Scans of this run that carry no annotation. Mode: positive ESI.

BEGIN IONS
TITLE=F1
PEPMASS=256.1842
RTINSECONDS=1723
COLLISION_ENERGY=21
59.9250 2
69.0268 1
153.8987 2
194.0091 17
236.8642 1
256.1840 100
END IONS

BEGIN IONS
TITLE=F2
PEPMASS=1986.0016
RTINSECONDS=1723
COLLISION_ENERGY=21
164.1784 68
264.4411 79
571.3261 77
817.9597 85
877.2331 82
947.4810 87
1689.3809 100
END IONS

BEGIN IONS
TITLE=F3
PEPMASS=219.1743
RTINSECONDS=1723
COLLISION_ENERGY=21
49.9361 6
56.9812 5
63.9753 6
219.1744 100
END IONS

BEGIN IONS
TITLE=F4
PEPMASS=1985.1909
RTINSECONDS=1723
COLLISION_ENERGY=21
176.3507 71
178.6805 69
390.3059 80
644.3144 78
698.1620 71
1131.3676 84
1172.1376 79
1872.2739 100
END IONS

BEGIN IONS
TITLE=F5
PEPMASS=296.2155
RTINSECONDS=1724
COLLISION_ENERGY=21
75.0572 7
88.0298 6
90.9767 16
125.1076 18
178.8169 7
193.7790 7
196.1354 6
207.1854 50
226.1451 7
296.2152 100
END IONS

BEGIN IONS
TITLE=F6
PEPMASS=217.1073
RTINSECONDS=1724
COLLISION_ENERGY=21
155.0704 15
173.0809 18
177.0670 6
217.1060 100
END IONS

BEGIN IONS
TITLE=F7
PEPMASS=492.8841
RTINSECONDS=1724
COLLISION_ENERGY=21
59.9386 7
72.0423 7
80.9192 6
94.9431 6
102.1278 100
158.9639 16
298.8864 6
434.8266 7
459.3990 7
492.8851 12
END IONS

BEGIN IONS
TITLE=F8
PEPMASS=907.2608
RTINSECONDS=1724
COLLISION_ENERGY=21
118.8563 14
203.0852 100
388.6974 14
463.8040 14
645.9747 13
900.5983 17
END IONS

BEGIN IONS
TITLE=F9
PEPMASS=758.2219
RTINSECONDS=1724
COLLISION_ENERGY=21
149.0450 6
239.0952 7
281.0521 8
299.0616 36
355.0697 15
359.0276 16
415.0378 15
429.0879 14
503.1070 12
758.2212 100
END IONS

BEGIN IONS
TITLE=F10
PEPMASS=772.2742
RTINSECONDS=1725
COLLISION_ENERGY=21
96.9959 44
220.7804 40
285.1086 37
400.4650 47
504.5524 40
772.2725 100
END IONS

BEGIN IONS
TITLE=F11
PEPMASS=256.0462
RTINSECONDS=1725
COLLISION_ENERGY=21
57.0816 9
76.0826 7
188.1001 8
194.0093 61
203.0851 50
256.0458 100
END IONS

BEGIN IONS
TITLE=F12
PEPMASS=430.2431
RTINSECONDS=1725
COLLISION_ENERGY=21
52.9668 29
62.9086 27
79.0044 25
158.9640 100
262.8776 26
326.2403 29
377.4643 25
402.4798 30
430.2436 50
END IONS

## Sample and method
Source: Homo sapiens; human cytomegalovirus
MS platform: Thermo Orbitrap Exploris 240
Method: positive mode, reversed phase C18
Strain: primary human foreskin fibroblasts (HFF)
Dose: 100 ug/mL
Treatment: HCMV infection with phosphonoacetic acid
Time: 72 hours post infection
Material: cultured primary fibroblast cells
Title: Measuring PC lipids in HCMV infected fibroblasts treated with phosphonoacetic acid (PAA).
